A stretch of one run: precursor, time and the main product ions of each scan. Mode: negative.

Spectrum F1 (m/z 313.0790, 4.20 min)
57.9241, 3
74.9890, 8
91.0207, 100
92.9999, 14
180.2024, 3
223.0284, 5
240.2773, 4
257.8810, 3
262.9907, 3

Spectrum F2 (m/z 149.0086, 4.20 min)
65.0129, 5
65.9968, 5
74.9893, 6
93.0002, 6
111.9305, 5
149.0085, 100

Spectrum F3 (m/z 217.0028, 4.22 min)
59.0124, 100
174.9918, 42
217.0030, 15

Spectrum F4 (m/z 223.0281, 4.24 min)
59.0124, 1
74.9892, 3
93.0000, 4
149.0084, 3
206.9963, 2
223.0280, 100

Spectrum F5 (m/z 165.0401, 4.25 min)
74.9893, 5
79.9559, 2
91.0207, 4
92.9999, 7
149.0085, 100
150.0084, 1
165.0400, 16

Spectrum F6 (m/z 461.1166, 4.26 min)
66.9914, 2
89.0414, 91
121.8368, 2
223.0265, 3
264.9847, 3
281.0157, 28
282.9951, 12
299.0276, 5
339.0027, 17
355.0353, 7
371.0659, 100
445.0850, 11
461.1164, 4

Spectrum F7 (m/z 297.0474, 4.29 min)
62.0513, 19
84.8703, 21
106.1391, 20
148.8313, 20
149.0085, 69
221.2546, 21
264.9841, 66
269.9630, 27
281.0164, 31
297.0480, 100

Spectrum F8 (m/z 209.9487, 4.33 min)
61.9869, 100
209.9485, 37

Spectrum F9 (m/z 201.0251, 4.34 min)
59.0124, 100
157.0349, 5
159.0141, 7
201.0250, 13

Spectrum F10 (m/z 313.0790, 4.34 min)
59.9659, 2
67.0077, 2
70.0849, 2
74.9895, 12
91.0207, 100
92.9999, 13
139.1826, 2
223.0275, 5

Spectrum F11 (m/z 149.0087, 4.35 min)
65.9971, 3
74.9895, 7
92.9999, 4
120.9536, 5
149.0085, 100

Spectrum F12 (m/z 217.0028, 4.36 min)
59.0124, 100
61.9870, 2
94.9472, 2
131.0815, 2
132.9811, 3
174.9914, 40
217.0027, 17

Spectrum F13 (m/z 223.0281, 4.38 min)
59.0124, 1
74.9893, 3
92.9999, 4
149.0083, 3
194.9811, 1
206.9971, 2
223.0280, 100

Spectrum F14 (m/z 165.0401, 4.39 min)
74.9893, 5
79.9559, 1
91.0206, 4
93.0000, 7
136.9662, 2
149.0085, 100
150.0077, 1
165.0399, 16

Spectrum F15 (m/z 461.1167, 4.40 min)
73.0458, 1
89.0414, 87
263.0626, 2
264.9865, 2
281.0160, 23
282.9951, 8
326.9944, 2
339.0038, 17
355.0347, 6
371.0663, 100
375.0230, 3
445.0838, 11
461.1167, 3

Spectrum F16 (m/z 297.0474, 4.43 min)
149.0084, 53
222.8650, 25
264.9851, 52
281.0166, 30
297.0467, 100

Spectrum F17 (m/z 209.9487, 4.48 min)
61.9869, 100
209.9486, 32

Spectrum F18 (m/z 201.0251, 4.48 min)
59.0124, 100
157.0350, 5
159.0140, 7
159.0500, 1
201.0249, 12

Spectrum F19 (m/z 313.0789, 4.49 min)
66.9910, 2
74.9894, 10
91.0207, 100
93.0000, 11
125.9456, 2
223.0276, 4
277.0392, 3
297.0448, 3

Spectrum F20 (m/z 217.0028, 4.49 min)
59.0124, 100
79.0950, 2
83.9117, 2
132.9801, 4
174.9918, 35
217.0022, 15

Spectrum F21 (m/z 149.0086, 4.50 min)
65.9971, 7
74.9896, 8
92.9999, 6
149.0085, 100

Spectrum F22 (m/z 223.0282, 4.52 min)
59.0124, 1
61.9869, 1
74.9894, 4
93.0000, 4
149.0084, 3
180.9658, 1
206.9965, 2
223.0280, 100

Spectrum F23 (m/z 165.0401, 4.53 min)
74.9894, 5
91.0207, 3
92.9999, 7
149.0085, 100
150.0088, 1
165.0401, 16

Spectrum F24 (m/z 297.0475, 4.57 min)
56.0116, 13
84.0450, 16
97.0577, 16
123.0958, 18
145.9066, 16
149.0086, 46
168.0673, 19
264.9863, 19
297.0468, 100

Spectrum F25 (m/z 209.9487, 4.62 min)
61.9869, 100
209.9486, 31

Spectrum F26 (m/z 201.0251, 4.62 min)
59.0124, 100
61.9870, 1
157.0347, 4
159.0141, 7
201.0250, 14

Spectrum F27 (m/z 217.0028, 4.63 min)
53.9964, 2
59.0124, 100
132.9803, 3
138.8788, 3
174.9918, 32
191.0300, 2
217.0025, 14

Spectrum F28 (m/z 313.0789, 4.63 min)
72.0790, 3
74.9891, 6
91.0207, 100
93.0000, 13
100.9143, 2
134.1396, 3
174.7947, 3
188.1414, 3
223.0285, 4
297.0499, 4

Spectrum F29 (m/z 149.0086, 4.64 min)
65.0130, 5
74.9893, 10
149.0084, 100

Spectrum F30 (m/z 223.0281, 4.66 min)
59.0123, 1
59.9657, 1
61.9869, 1
74.9893, 4
92.9999, 4
149.0081, 3
163.8828, 1
180.9662, 1
194.9808, 1
206.9966, 3
223.0279, 100

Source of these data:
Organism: Homo sapiens
Acquired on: Thermo Scientific Q Exactive Orbitrap
Preparation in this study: 40 µL CSF extracted with cold MeOH:MeCN:H2O (5:3:2), shaken, centrifuged; supernatant analysed by UHPLC-MS on Q Exactive or Exploris 120, positive and negative modes, metabolomics, lipidomics and oxylipin panels.
Sample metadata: treatment: intracerebroventricular transplantation of allogeneic neural stem cells; time: 1 month after transplantation; method: lipidomics negative mode; material: cerebrospinal fluid; clinical group: secondary progressive multiple sclerosis
Project: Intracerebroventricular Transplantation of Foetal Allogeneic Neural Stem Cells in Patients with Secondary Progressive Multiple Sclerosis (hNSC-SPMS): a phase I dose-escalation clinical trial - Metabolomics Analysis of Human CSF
